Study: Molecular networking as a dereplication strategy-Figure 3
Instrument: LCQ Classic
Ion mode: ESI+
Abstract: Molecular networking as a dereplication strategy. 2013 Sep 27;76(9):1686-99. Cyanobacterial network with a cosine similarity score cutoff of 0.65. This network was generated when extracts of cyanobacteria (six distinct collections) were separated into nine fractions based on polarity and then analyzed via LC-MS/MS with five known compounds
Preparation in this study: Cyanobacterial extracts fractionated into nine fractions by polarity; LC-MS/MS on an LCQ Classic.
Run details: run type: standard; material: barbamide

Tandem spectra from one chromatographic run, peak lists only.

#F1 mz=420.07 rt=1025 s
BEGIN PEAKS
m=167.96 h=21
m=187.03 h=22
m=263.99 h=33
m=265.68 h=30
m=268.14 h=26
m=279.93 h=25
m=283.85 h=36
m=300.00 h=152
m=311.10 h=22
m=317.82 h=54
m=323.96 h=47
m=334.03 h=31
m=352.03 h=164
m=355.65 h=27
m=369.99 h=274
m=383.99 h=517
m=387.87 h=132
m=401.94 h=1000
END PEAKS

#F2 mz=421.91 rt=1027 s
BEGIN PEAKS
m=133.93 h=119
m=142.79 h=46
m=179.83 h=509
m=180.49 h=28
m=206.87 h=152
m=242.68 h=1000
m=243.29 h=27
m=282.89 h=35
m=307.18 h=36
m=309.95 h=19
m=315.20 h=23
m=371.58 h=32
m=384.43 h=44
m=385.23 h=38
m=386.13 h=131
m=402.20 h=55
m=403.07 h=157
m=404.06 h=194
END PEAKS

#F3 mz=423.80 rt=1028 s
BEGIN PEAKS
m=133.74 h=88
m=178.63 h=25
m=179.80 h=445
m=180.84 h=115
m=193.90 h=15
m=206.84 h=34
m=208.65 h=162
m=217.81 h=47
m=219.74 h=14
m=228.79 h=15
m=244.62 h=1000
m=303.20 h=39
m=341.97 h=39
m=372.89 h=64
m=378.89 h=28
m=387.09 h=45
m=391.02 h=14
m=406.22 h=86
END PEAKS

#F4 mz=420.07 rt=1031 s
BEGIN PEAKS
m=135.21 h=37
m=179.83 h=50
m=282.01 h=84
m=298.00 h=32
m=299.88 h=111
m=310.01 h=44
m=317.99 h=64
m=333.90 h=74
m=352.10 h=156
m=355.89 h=42
m=368.53 h=35
m=369.92 h=245
m=373.96 h=36
m=384.05 h=379
m=386.51 h=39
m=387.90 h=265
m=401.32 h=31
m=401.99 h=1000
END PEAKS

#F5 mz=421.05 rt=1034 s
BEGIN PEAKS
m=147.95 h=40
m=153.72 h=74
m=194.00 h=81
m=195.07 h=49
m=198.81 h=82
m=199.89 h=146
m=283.06 h=32
m=284.02 h=65
m=324.89 h=63
m=334.93 h=262
m=353.04 h=146
m=370.81 h=115
m=384.93 h=268
m=389.06 h=152
m=390.96 h=72
m=393.47 h=54
m=402.93 h=1000
m=415.35 h=47
END PEAKS

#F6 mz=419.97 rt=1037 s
BEGIN PEAKS
m=192.18 h=24
m=194.00 h=39
m=219.90 h=25
m=228.04 h=26
m=248.02 h=22
m=265.89 h=51
m=279.96 h=54
m=282.05 h=54
m=300.06 h=30
m=304.11 h=22
m=323.97 h=63
m=333.87 h=73
m=352.00 h=333
m=365.90 h=34
m=369.99 h=347
m=384.05 h=531
m=387.93 h=112
m=401.93 h=1000
END PEAKS

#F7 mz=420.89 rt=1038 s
BEGIN PEAKS
m=220.95 h=50
m=235.91 h=57
m=243.92 h=55
m=266.88 h=59
m=299.95 h=122
m=301.06 h=61
m=334.25 h=127
m=352.05 h=222
m=353.14 h=214
m=355.89 h=57
m=357.10 h=75
m=370.06 h=161
m=371.01 h=170
m=384.01 h=435
m=385.06 h=334
m=388.01 h=204
m=401.95 h=1000
m=403.02 h=586
END PEAKS

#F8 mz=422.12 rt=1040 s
BEGIN PEAKS
m=122.89 h=54
m=207.80 h=55
m=245.83 h=133
m=278.13 h=49
m=284.86 h=66
m=285.78 h=59
m=299.67 h=65
m=302.09 h=54
m=320.07 h=28
m=335.98 h=32
m=354.01 h=301
m=371.85 h=247
m=384.93 h=41
m=385.90 h=643
m=390.11 h=197
m=398.52 h=40
m=403.40 h=126
m=404.03 h=1000
END PEAKS

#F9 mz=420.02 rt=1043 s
BEGIN PEAKS
m=188.63 h=33
m=207.79 h=27
m=248.07 h=36
m=249.88 h=31
m=265.83 h=35
m=279.99 h=47
m=299.92 h=121
m=318.02 h=27
m=323.80 h=25
m=333.98 h=36
m=351.97 h=353
m=356.15 h=24
m=365.85 h=29
m=369.99 h=297
m=384.01 h=581
m=388.00 h=173
m=401.28 h=89
m=402.01 h=1000
END PEAKS

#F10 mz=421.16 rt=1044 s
BEGIN PEAKS
m=167.72 h=111
m=187.97 h=105
m=250.87 h=117
m=282.84 h=145
m=285.25 h=88
m=293.02 h=91
m=299.71 h=94
m=300.94 h=222
m=335.09 h=260
m=342.88 h=101
m=353.03 h=375
m=353.84 h=134
m=370.92 h=319
m=375.22 h=119
m=385.01 h=656
m=388.84 h=177
m=402.93 h=1000
m=420.83 h=146
END PEAKS

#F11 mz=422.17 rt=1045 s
BEGIN PEAKS
m=196.25 h=258
m=206.95 h=109
m=235.97 h=225
m=242.85 h=73
m=252.10 h=104
m=253.80 h=190
m=255.96 h=63
m=295.01 h=54
m=335.45 h=108
m=352.36 h=298
m=371.87 h=80
m=386.00 h=347
m=389.99 h=482
m=402.00 h=62
m=404.00 h=1000
END PEAKS

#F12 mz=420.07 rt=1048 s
BEGIN PEAKS
m=158.72 h=31
m=180.88 h=45
m=207.13 h=28
m=207.97 h=74
m=235.97 h=137
m=247.81 h=28
m=279.81 h=26
m=283.71 h=28
m=299.91 h=87
m=305.84 h=28
m=334.25 h=47
m=337.81 h=28
m=351.99 h=460
m=365.92 h=35
m=369.96 h=575
m=383.90 h=486
m=388.00 h=257
m=402.00 h=1000
END PEAKS
